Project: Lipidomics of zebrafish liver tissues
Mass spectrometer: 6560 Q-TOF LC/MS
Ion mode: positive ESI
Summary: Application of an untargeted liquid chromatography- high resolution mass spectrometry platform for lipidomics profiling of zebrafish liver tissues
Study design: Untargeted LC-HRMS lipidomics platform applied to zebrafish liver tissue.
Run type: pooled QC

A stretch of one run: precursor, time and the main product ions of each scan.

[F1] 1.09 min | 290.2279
-----
> 60.0786 [506]
> 85.0284 [10000]
> 127.1116 [984]
> 147.1204 [454]
> 169.0980 [934]
> 229.1427 [1608]
> 290.2314 [444]
-----

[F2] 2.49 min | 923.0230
-----
> 521.0261 [458]
> 702.3052 [1517]
> 923.0116 [10000]
-----

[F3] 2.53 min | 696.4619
-----
> 149.0781 [667]
> 169.0505 [576]
> 199.1321 [10000]
> 200.1349 [869]
> 635.3960 [421]
-----

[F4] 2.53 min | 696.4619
-----
> 109.0285 [2468]
> 133.0882 [500]
> 199.1318 [5850]
> 255.8068 [9062]
> 636.1053 [3894]
> 688.8820 [1821]
> 696.4559 [10000]
-----

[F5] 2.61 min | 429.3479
-----
> 217.1887 [515]
> 231.2054 [509]
> 245.1513 [586]
> 341.2784 [750]
> 358.2822 [2002]
> 359.2886 [10000]
> 377.3009 [1204]
-----

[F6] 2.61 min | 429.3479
-----
> 341.2763 [954]
> 358.2830 [2910]
> 359.2893 [10000]
> 377.2997 [7197]
-----

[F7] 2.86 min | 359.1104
-----
> 129.0543 [2493]
> 161.1337 [10000]
-----

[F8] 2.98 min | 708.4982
-----
> 109.0998 [1913]
> 117.0908 [1906]
> 315.3337 [1111]
> 321.2333 [2015]
> 365.2642 [2471]
> 497.3461 [911]
> 586.4003 [1414]
> 691.4652 [4905]
> 692.4636 [2563]
> 708.4921 [10000]
-----

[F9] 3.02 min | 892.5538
-----
> 105.0699 [10000]
> 177.1127 [9720]
> 235.1335 [8174]
> 251.1408 [5567]
> 299.1853 [3226]
> 388.3930 [6501]
> 581.2700 [8536]
> 809.3153 [3919]
-----

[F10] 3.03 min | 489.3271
-----
> 82.0728 [10000]
> 87.0434 [9536]
> 97.1033 [6005]
> 131.0329 [4924]
> 185.0829 [2331]
> 305.2499 [1926]
> 359.0827 [3570]
-----

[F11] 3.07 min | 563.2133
-----
> 366.2056 [10000]
> 462.2411 [4311]
> 505.2395 [4493]
-----

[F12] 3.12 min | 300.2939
-----
> 89.1052 [1453]
> 100.0950 [476]
> 104.0724 [1859]
> 187.1479 [349]
> 272.2793 [695]
> 300.2908 [10000]
-----

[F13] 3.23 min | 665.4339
-----
> 124.0776 [10000]
-----

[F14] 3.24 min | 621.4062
-----
> 87.0441 [318]
> 189.1289 [564]
> 276.1602 [637]
> 487.2296 [306]
> 562.2869 [592]
> 585.1229 [842]
> 612.4490 [355]
> 621.3978 [10000]
-----

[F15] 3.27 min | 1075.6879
-----
> 590.3216 [956]
> 1075.6720 [10000]
-----

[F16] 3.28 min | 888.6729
-----
> 99.0796 [1212]
> 115.0746 [907]
> 157.1250 [2321]
> 215.1663 [1534]
> 367.2669 [940]
> 597.2886 [361]
> 888.6627 [10000]
-----

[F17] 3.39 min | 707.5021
-----
> 184.0720 [949]
> 483.2422 [598]
> 523.3619 [318]
> 558.2939 [290]
> 591.2673 [306]
> 705.3466 [1141]
> 707.4929 [10000]
-----

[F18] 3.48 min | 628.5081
-----
> 71.0870 [3921]
> 117.0895 [3168]
> 177.1085 [10000]
> 255.2308 [2855]
> 457.2986 [5495]
> 523.4339 [1586]
> 546.2958 [5183]
> 568.4517 [3486]
> 611.4642 [5391]
> 612.4760 [6484]
-----

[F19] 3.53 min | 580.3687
-----
> 84.9107 [1004]
> 115.0773 [1277]
> 184.0735 [10000]
> 397.2561 [1972]
-----

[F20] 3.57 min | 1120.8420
-----
> 291.2172 [10000]
-----

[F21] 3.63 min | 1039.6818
-----
> 60.0802 [8886]
> 104.1057 [8961]
> 319.2094 [2741]
> 518.3321 [3027]
> 544.3401 [4428]
> 551.3876 [10000]
-----

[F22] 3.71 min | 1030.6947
-----
> 418.2802 [1510]
> 544.3368 [10000]
> 545.3381 [2118]
> 551.3776 [497]
> 612.3641 [829]
> 1030.6877 [1923]
-----

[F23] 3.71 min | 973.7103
-----
> 62.0599 [1034]
> 346.3334 [1654]
> 469.3414 [1672]
> 487.3529 [10000]
> 488.3541 [1017]
-----

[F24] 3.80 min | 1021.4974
-----
> 71.0845 [7127]
> 133.0856 [3959]
> 173.1196 [5178]
> 173.1513 [6706]
> 215.1654 [10000]
> 393.2888 [1712]
-----

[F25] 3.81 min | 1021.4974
-----
> 175.1332 [319]
> 403.1264 [254]
> 1021.4904 [10000]
-----

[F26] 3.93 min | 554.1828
-----
> 73.0469 [3975]
> 109.1035 [543]
> 207.0316 [2012]
> 223.0642 [4563]
> 266.9978 [2817]
> 281.0521 [2607]
> 341.0215 [914]
> 355.0706 [10000]
> 356.0703 [1530]
> 371.1026 [1918]
-----

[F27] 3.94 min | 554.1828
-----
> 208.0360 [507]
> 223.0645 [8291]
> 224.0621 [609]
> 266.9997 [596]
> 281.0508 [1276]
> 297.0829 [1141]
> 355.0688 [8540]
> 356.0688 [1073]
> 371.1030 [10000]
> 372.1024 [858]
-----

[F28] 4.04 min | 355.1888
-----
> 119.0687 [1940]
> 273.1816 [10000]
> 327.3342 [853]
-----

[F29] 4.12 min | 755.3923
-----
> 223.1561 [2065]
> 306.2706 [1377]
> 389.1868 [3359]
> 405.1586 [10000]
> 406.1691 [1226]
-----

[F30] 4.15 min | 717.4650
-----
> 104.9918 [1215]
> 131.0684 [651]
> 389.1841 [675]
> 627.3015 [337]
> 658.3801 [271]
> 717.4552 [10000]
-----

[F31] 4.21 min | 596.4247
-----
> 85.1009 [2791]
> 123.0070 [964]
> 141.0172 [1654]
> 199.1341 [1930]
> 277.0674 [1615]
> 403.3111 [2433]
> 403.3574 [10000]
> 404.3586 [2494]
> 495.2960 [1069]
> 596.4324 [1825]
-----

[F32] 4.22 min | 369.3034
-----
> 324.3249 [466]
> 369.2979 [10000]
-----

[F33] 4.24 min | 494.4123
-----
> 237.0797 [1627]
> 237.1452 [962]
> 283.2629 [10000]
> 335.2111 [1186]
> 477.3747 [696]
> 494.4059 [989]
-----

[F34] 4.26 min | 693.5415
-----
> 85.0994 [6509]
> 87.0443 [5210]
> 102.1007 [2418]
> 115.0739 [2729]
> 115.1118 [4272]
> 117.0902 [6152]
> 118.0918 [2253]
> 173.1496 [10000]
> 405.3149 [2488]
> 600.0997 [3462]
-----

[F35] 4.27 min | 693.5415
-----
> 101.0955 [2578]
> 115.1111 [9272]
> 117.0905 [10000]
> 173.1532 [9390]
> 430.0280 [4688]
> 463.3641 [4133]
> 480.3919 [1567]
> 500.3771 [7446]
> 685.5214 [9077]
> 693.5398 [3955]
-----

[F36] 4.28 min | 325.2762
-----
> 109.0626 [10000]
> 308.1718 [7569]
-----

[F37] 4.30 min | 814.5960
-----
> 89.0611 [766]
> 171.1165 [1609]
> 500.1835 [601]
> 555.0370 [1945]
> 646.5638 [714]
> 663.5699 [3411]
> 681.5820 [10000]
> 682.5846 [1725]
> 699.5858 [838]
> 761.5371 [963]
-----

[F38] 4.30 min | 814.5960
-----
> 663.5721 [1523]
> 681.5823 [10000]
> 682.5884 [708]
> 699.5903 [2073]
> 734.6291 [1661]
> 735.6299 [541]
> 761.5409 [490]
-----

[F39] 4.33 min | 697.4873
-----
> 109.0256 [1324]
> 199.1337 [641]
> 309.2768 [605]
> 310.2780 [1237]
> 341.1856 [10000]
> 342.1841 [905]
> 355.1940 [2169]
> 433.2699 [511]
> 586.2307 [1503]
-----

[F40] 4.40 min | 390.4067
-----
> 71.0874 [2277]
> 92.0578 [5937]
> 297.3337 [10000]
> 298.3362 [4530]
-----

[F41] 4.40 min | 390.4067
-----
> 92.0567 [4996]
> 296.3281 [10000]
> 298.3358 [9440]
> 373.2397 [2492]
-----

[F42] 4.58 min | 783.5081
-----
> 121.0517 [1523]
> 551.3187 [445]
> 663.4580 [2283]
> 766.5516 [804]
> 783.4979 [10000]
-----

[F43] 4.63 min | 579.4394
-----
> 89.0586 [611]
> 184.0723 [1414]
> 301.2111 [10000]
> 302.2174 [1218]
-----

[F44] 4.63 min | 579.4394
-----
> 133.0893 [612]
> 184.0711 [2636]
> 301.0742 [1705]
> 301.2094 [10000]
> 544.3967 [755]
> 561.2380 [1078]
-----

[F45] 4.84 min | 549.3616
-----
> 137.0573 [3733]
> 549.3560 [10000]
-----

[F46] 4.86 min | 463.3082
-----
> 104.9923 [10000]
> 329.2393 [1007]
> 372.0978 [1802]
> 381.2979 [6831]
-----

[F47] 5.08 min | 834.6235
-----
> 135.1034 [1517]
> 745.0540 [1181]
> 817.5932 [380]
> 834.6126 [10000]
-----

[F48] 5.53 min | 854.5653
-----
> 184.0735 [10000]
> 185.0760 [1108]
> 297.2786 [523]
> 660.9255 [404]
> 671.4500 [460]
> 750.5066 [416]
> 854.5565 [1155]
-----

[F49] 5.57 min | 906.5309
-----
> 120.9676 [3572]
> 173.1324 [1564]
> 283.0181 [10000]
> 339.2930 [1285]
> 625.5207 [2203]
> 647.4964 [1235]
> 824.5158 [2720]
> 825.5190 [3857]
> 906.5174 [2067]
-----

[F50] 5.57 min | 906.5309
-----
> 131.0877 [9514]
> 192.8164 [4432]
> 283.0180 [5671]
> 625.5255 [4100]
> 647.5051 [10000]
> 824.5144 [3579]
-----

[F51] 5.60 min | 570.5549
-----
> 72.0880 [1501]
> 73.0645 [1562]
> 85.0987 [1680]
> 87.0418 [746]
> 100.1192 [2180]
> 133.0854 [2313]
> 175.1334 [2377]
> 553.4324 [967]
> 554.4365 [640]
> 570.5471 [10000]
-----

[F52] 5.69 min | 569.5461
-----
> 71.0843 [4346]
> 89.0630 [2910]
> 272.2930 [4954]
> 371.2211 [2590]
> 553.4293 [2194]
> 569.5411 [10000]
-----

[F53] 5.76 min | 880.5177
-----
> 86.0985 [725]
> 184.0742 [10000]
> 185.0787 [2705]
> 186.0789 [578]
> 805.5627 [812]
> 808.0010 [454]
-----

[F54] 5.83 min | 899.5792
-----
> 291.2338 [9309]
> 717.4751 [10000]
-----

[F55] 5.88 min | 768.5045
-----
> 86.0962 [1187]
> 162.9537 [423]
> 184.0723 [10000]
> 709.4141 [457]
-----

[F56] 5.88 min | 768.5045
-----
> 184.0731 [10000]
> 541.8411 [540]
> 709.4202 [923]
-----

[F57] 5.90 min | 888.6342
-----
> 131.0839 [2133]
> 176.1526 [2289]
> 184.0731 [10000]
> 193.1222 [1600]
> 245.2316 [1963]
> 261.0301 [1846]
> 341.3046 [2524]
> 628.5336 [8384]
> 629.5505 [8794]
> 830.5644 [4531]
-----

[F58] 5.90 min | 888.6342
-----
> 184.0716 [1300]
> 221.0845 [1423]
> 341.3045 [798]
> 345.2798 [478]
> 355.0686 [2522]
> 628.5352 [5498]
> 629.5506 [10000]
> 830.5691 [7783]
> 831.5698 [1500]
-----

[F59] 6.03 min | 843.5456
-----
> 162.9532 [1550]
> 184.0734 [5991]
> 391.3107 [2483]
> 519.3237 [1989]
> 785.4576 [10000]
> 828.5564 [1317]
-----

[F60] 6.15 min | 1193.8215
-----
> 675.3488 [5708]
> 731.4056 [1475]
> 785.3457 [2974]
> 899.6060 [10000]
-----

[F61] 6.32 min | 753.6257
-----
> 184.0737 [10000]
-----

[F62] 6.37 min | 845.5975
-----
> 184.0739 [10000]
> 326.2038 [859]
> 590.2941 [855]
> 662.5164 [1478]
> 787.4720 [7300]
-----

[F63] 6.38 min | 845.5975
-----
> 184.0725 [3877]
> 787.4573 [2847]
> 845.5856 [10000]
-----

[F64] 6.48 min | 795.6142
-----
> 71.0865 [9229]
> 95.0863 [5264]
> 184.0739 [9907]
> 388.2845 [2081]
> 466.4118 [2059]
> 652.5399 [4521]
> 653.5416 [6812]
> 654.5461 [10000]
> 655.5441 [1985]
> 795.6107 [5283]
-----

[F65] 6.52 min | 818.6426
-----
> 131.0837 [596]
> 171.1177 [856]
> 184.0731 [8125]
> 185.0731 [832]
> 185.1314 [750]
> 293.2289 [470]
> 367.2617 [919]
> 677.5508 [10000]
> 678.5510 [2291]
> 760.5940 [615]
-----

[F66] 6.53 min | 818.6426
-----
> 67.0527 [446]
> 93.0690 [443]
> 184.0734 [3413]
> 367.3165 [576]
> 677.4898 [688]
> 677.5502 [10000]
> 678.5551 [4434]
> 760.5840 [3140]
-----

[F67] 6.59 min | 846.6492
-----
> 86.0957 [792]
> 184.0727 [10000]
> 788.5156 [425]
> 846.6378 [4666]
-----

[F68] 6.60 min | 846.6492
-----
> 146.9788 [877]
> 184.0732 [3662]
> 788.5657 [1465]
> 797.5012 [594]
> 846.6390 [10000]
-----

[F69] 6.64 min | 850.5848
-----
> 86.0953 [677]
> 87.0992 [1761]
> 118.0937 [2266]
> 164.9512 [948]
> 184.0742 [10000]
> 185.0776 [1006]
> 186.0785 [464]
> 531.3970 [548]
> 768.5867 [1368]
> 791.4981 [5366]
-----

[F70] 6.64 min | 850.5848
-----
> 692.4919 [1549]
> 760.5839 [2470]
> 768.5897 [7664]
> 769.5912 [5026]
> 791.4977 [10000]
-----

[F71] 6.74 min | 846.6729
-----
> 184.0733 [10000]
> 185.0785 [1145]
> 195.1029 [888]
> 281.1973 [731]
> 354.2812 [439]
> 415.0379 [452]
> 705.5765 [2622]
> 706.5965 [707]
> 788.6138 [7964]
> 789.6229 [1475]
-----

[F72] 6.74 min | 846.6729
-----
> 184.0730 [1132]
> 705.5789 [1236]
> 788.5191 [599]
> 788.6172 [10000]
> 788.7866 [450]
> 789.6235 [1371]
-----

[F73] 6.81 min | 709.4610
-----
> 69.0682 [2590]
> 97.1001 [3418]
> 105.0013 [6196]
> 179.0703 [1893]
> 213.1256 [2120]
> 251.0748 [3179]
> 523.2538 [6855]
> 524.2469 [2026]
> 541.2631 [2059]
> 709.4573 [10000]
-----

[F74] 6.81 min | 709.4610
-----
> 109.0655 [1621]
> 237.0383 [714]
> 239.0179 [638]
> 281.0334 [516]
> 467.1936 [746]
> 523.2539 [2681]
> 541.2707 [759]
> 627.5184 [652]
> 628.4971 [659]
> 709.4520 [10000]
-----

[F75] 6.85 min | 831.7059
-----
> 184.0739 [10000]
> 185.0744 [591]
> 479.3590 [710]
> 669.6205 [406]
> 670.6333 [836]
> 831.6940 [5684]
-----

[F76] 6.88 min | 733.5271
-----
> 87.0437 [2323]
> 101.1122 [885]
> 184.0721 [10000]
> 213.1264 [4660]
> 651.5499 [2013]
-----

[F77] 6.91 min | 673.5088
-----
> 89.0577 [1863]
> 155.0700 [1648]
> 183.1161 [416]
> 195.1181 [852]
> 327.2899 [1260]
> 591.4973 [10000]
> 592.5006 [904]
-----

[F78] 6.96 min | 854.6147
-----
> 93.0691 [1740]
> 162.9573 [1484]
> 175.0681 [1644]
> 589.4792 [980]
> 692.6563 [1295]
> 795.5266 [1235]
> 795.5664 [723]
> 820.6553 [782]
> 837.6639 [793]
> 854.6021 [10000]
-----

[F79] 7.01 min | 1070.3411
-----
> 177.1273 [2961]
> 281.0502 [2236]
> 341.0140 [2135]
> 355.0682 [6079]
> 371.1001 [10000]
> 429.0906 [6167]
> 445.1165 [5610]
> 503.1097 [2140]
> 591.4703 [1555]
> 937.6533 [2416]
-----

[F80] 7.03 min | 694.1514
-----
> 601.0890 [1315]
> 663.4499 [361]
> 694.1414 [10000]
-----

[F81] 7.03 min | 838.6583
-----
> 86.0963 [1799]
> 135.1145 [1484]
> 184.0722 [4006]
> 275.2353 [2012]
> 384.3876 [1497]
> 558.5355 [1447]
> 634.5836 [1516]
> 779.5549 [2402]
> 780.5554 [1781]
> 838.6470 [10000]
-----

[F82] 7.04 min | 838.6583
-----
> 146.9798 [873]
> 149.1320 [786]
> 184.0719 [2014]
> 357.0599 [798]
> 400.2374 [938]
> 653.5608 [659]
> 658.6158 [883]
> 780.5686 [1161]
> 820.6669 [771]
> 838.6570 [10000]
-----

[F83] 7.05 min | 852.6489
-----
> 124.9997 [1181]
> 165.1638 [2217]
> 184.0743 [10000]
> 257.1873 [1410]
> 449.3579 [1818]
> 524.4850 [795]
> 575.4958 [1385]
> 667.6240 [1443]
> 669.5886 [962]
> 793.6182 [1516]
-----

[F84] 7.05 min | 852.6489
-----
> 184.0713 [3117]
> 395.3629 [3171]
> 479.3741 [8798]
> 519.4504 [1637]
> 520.2332 [2927]
> 561.4491 [3792]
> 589.4874 [2234]
> 793.5533 [4117]
> 817.6865 [10000]
-----

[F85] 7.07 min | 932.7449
-----
> 81.0698 [4944]
> 95.0866 [5664]
> 173.1351 [8462]
> 297.2396 [4119]
> 313.2703 [3262]
> 355.0710 [3357]
> 597.4887 [10000]
> 599.4966 [3953]
> 601.5233 [8135]
> 638.5139 [3457]
-----

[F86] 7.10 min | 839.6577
-----
> 184.0728 [10000]
> 259.1574 [777]
> 523.4711 [1303]
> 549.4844 [989]
> 656.6196 [1375]
> 780.5555 [1556]
> 780.6116 [1191]
> 821.6860 [1782]
-----

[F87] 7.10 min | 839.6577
-----
> 162.9605 [1753]
> 184.0725 [3105]
> 217.0107 [385]
> 511.4555 [1616]
> 583.4358 [2024]
> 659.6583 [2067]
> 660.6350 [790]
> 725.5683 [1028]
> 755.8112 [975]
> 839.6548 [10000]
-----

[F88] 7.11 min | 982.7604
-----
> 149.1298 [9398]
> 209.1299 [8417]
> 291.2113 [5367]
> 336.3252 [8772]
> 605.5360 [8857]
> 620.4620 [6259]
> 621.4760 [7680]
> 711.1111 [9892]
> 825.1215 [10000]
> 947.7556 [9514]
-----

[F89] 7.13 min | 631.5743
-----
> 97.1000 [3022]
> 129.1102 [5046]
> 181.0086 [7050]
> 252.2722 [5352]
> 264.2691 [5298]
> 265.2713 [10000]
> 613.6029 [3613]
-----

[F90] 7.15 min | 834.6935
-----
> 104.1097 [1378]
> 133.0882 [1110]
> 184.0732 [10000]
> 185.0734 [1145]
> 335.2494 [1107]
> 521.4515 [1091]
> 522.4469 [1334]
> 549.4840 [1232]
> 550.4957 [1245]
> 563.4659 [1382]
-----

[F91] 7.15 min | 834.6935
-----
> 149.1330 [8496]
> 177.1075 [4289]
> 184.0739 [10000]
> 249.1445 [3668]
> 333.2347 [5756]
> 549.4840 [7029]
> 573.4770 [9890]
> 591.4924 [4082]
> 670.6182 [5404]
> 802.5939 [3706]
-----

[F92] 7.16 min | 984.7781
-----
> 189.1276 [3027]
> 213.1614 [1609]
> 227.1778 [2532]
> 265.1917 [3372]
> 311.2362 [1765]
> 579.1293 [1555]
> 623.5016 [10000]
> 635.5051 [1665]
> 649.5186 [6357]
> 665.5184 [1578]
-----

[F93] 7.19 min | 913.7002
-----
> 86.0968 [2245]
> 325.2498 [1361]
> 337.2776 [2112]
> 586.4545 [1512]
> 600.5070 [1700]
> 615.4984 [1584]
> 616.4991 [3152]
> 617.5118 [1331]
> 618.5126 [2622]
> 913.6890 [10000]
-----

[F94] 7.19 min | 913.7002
-----
> 174.1380 [4088]
> 339.2839 [2518]
> 598.4917 [3664]
> 599.5114 [4579]
> 600.5026 [10000]
> 615.4910 [8881]
> 616.5062 [5456]
> 642.5147 [3349]
> 878.7253 [4564]
> 879.7418 [3489]
-----

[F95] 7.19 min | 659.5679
-----
> 90.0628 [1675]
> 133.0854 [4648]
> 161.1186 [2059]
> 178.1179 [499]
> 315.1733 [1199]
> 335.0895 [886]
> 359.2585 [669]
> 623.6047 [2729]
> 659.5586 [10000]
-----

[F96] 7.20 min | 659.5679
-----
> 135.1013 [10000]
> 373.1913 [7922]
> 643.4667 [4433]
-----

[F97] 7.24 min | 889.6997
-----
> 191.1777 [671]
> 552.7896 [648]
> 574.4921 [681]
> 575.4955 [1956]
> 592.4874 [708]
> 599.5060 [966]
> 600.5015 [1620]
> 812.5034 [657]
> 854.7308 [2422]
> 889.6890 [10000]
-----

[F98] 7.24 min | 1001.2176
-----
> 227.0825 [6433]
> 229.0870 [10000]
> 436.3324 [4307]
> 603.4683 [3065]
> 882.5864 [6607]
-----

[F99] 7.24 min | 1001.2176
-----
> 208.0702 [1033]
> 605.4755 [795]
> 779.6188 [728]
> 837.6801 [742]
> 861.6502 [1053]
> 885.7158 [524]
> 1001.2038 [10000]
-----

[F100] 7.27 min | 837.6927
-----
> 185.0762 [1259]
> 338.2728 [782]
> 543.4385 [847]
> 549.4891 [1070]
> 564.4747 [1368]
> 566.4822 [670]
> 593.5172 [1139]
> 658.6442 [1499]
> 820.7068 [800]
> 837.6826 [10000]
-----

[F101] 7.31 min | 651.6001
-----
> 85.1022 [2000]
> 94.0651 [3176]
> 95.0820 [1975]
> 264.2693 [1968]
> 265.2711 [3369]
> 278.2836 [1423]
> 310.9224 [1699]
> 395.3503 [1505]
> 615.6356 [2039]
> 633.6370 [10000]
-----

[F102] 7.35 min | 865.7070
-----
> 213.1466 [1708]
> 431.3210 [2441]
> 566.4803 [1794]
> 572.4720 [1802]
> 594.4702 [2281]
> 682.6417 [4697]
> 806.6409 [2537]
> 830.7451 [2042]
> 848.6893 [2386]
> 865.7034 [10000]
-----

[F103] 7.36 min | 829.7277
-----
> 184.0718 [6479]
> 255.2107 [1257]
> 311.2783 [1079]
> 391.2823 [496]
> 499.4439 [473]
> 501.4798 [782]
> 551.5043 [1100]
> 718.9504 [996]
> 812.7222 [687]
> 829.7194 [10000]
-----

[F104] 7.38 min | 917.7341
-----
> 284.0486 [5340]
> 356.0676 [7269]
> 373.0952 [4663]
> 488.3751 [10000]
> 548.4776 [5373]
> 575.5075 [5599]
> 601.5184 [5680]
> 618.5024 [7124]
> 619.5191 [4278]
> 883.7662 [4365]
-----

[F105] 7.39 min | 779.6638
-----
> 67.0549 [552]
> 81.0672 [1289]
> 165.0901 [10000]
> 184.0759 [556]
> 429.3720 [508]
-----

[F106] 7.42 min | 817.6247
-----
> 355.0658 [373]
> 383.3726 [722]
> 749.1758 [2585]
> 817.6137 [10000]
-----

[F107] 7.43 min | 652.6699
-----
> 352.2756 [638]
> 368.3870 [1089]
> 634.6454 [3584]
> 635.6592 [516]
> 652.6603 [10000]
-----

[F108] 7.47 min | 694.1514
-----
> 367.3170 [10000]
> 676.6645 [5040]
-----

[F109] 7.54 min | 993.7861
-----
> 181.0947 [5024]
> 201.1611 [5134]
> 268.9924 [5084]
> 309.2193 [5910]
> 578.1291 [4814]
> 647.5002 [8825]
> 648.5111 [6314]
> 658.5871 [5273]
> 958.7789 [4691]
> 976.7438 [10000]
-----

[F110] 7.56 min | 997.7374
-----
> 121.0519 [1222]
> 812.6411 [778]
> 979.1992 [497]
> 997.7239 [10000]
-----

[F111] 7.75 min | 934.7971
-----
> 91.0551 [2423]
> 99.1139 [3171]
> 174.1416 [3975]
> 311.2357 [2967]
> 589.5139 [10000]
> 591.5324 [3276]
> 769.6300 [844]
> 853.2972 [1448]
-----

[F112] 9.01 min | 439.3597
-----
> 89.0596 [3572]
> 133.0425 [2416]
> 133.0854 [1689]
> 142.0910 [882]
> 177.1142 [2286]
> 283.1715 [10000]
> 387.2363 [455]
> 423.3311 [2043]
-----

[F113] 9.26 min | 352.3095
-----
> 70.0855 [1902]
> 89.0599 [10000]
> 107.0714 [2808]
> 133.0881 [1499]
> 195.1214 [4592]
> 335.2555 [460]
-----

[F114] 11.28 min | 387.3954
-----
> 91.0550 [10000]
> 176.1099 [446]
> 296.3305 [8003]
> 332.1695 [562]
-----

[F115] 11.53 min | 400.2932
-----
> 73.0643 [10000]
-----

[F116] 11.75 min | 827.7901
-----
> 81.0695 [2192]
> 82.0728 [1887]
> 184.0725 [1677]
> 553.5103 [10000]
> 554.5236 [555]
-----

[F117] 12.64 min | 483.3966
-----
> 73.0648 [1360]
> 107.0855 [1947]
> 177.1090 [1844]
> 227.0842 [10000]
> 254.1124 [446]
> 327.2028 [3608]
> 467.3564 [2595]
-----
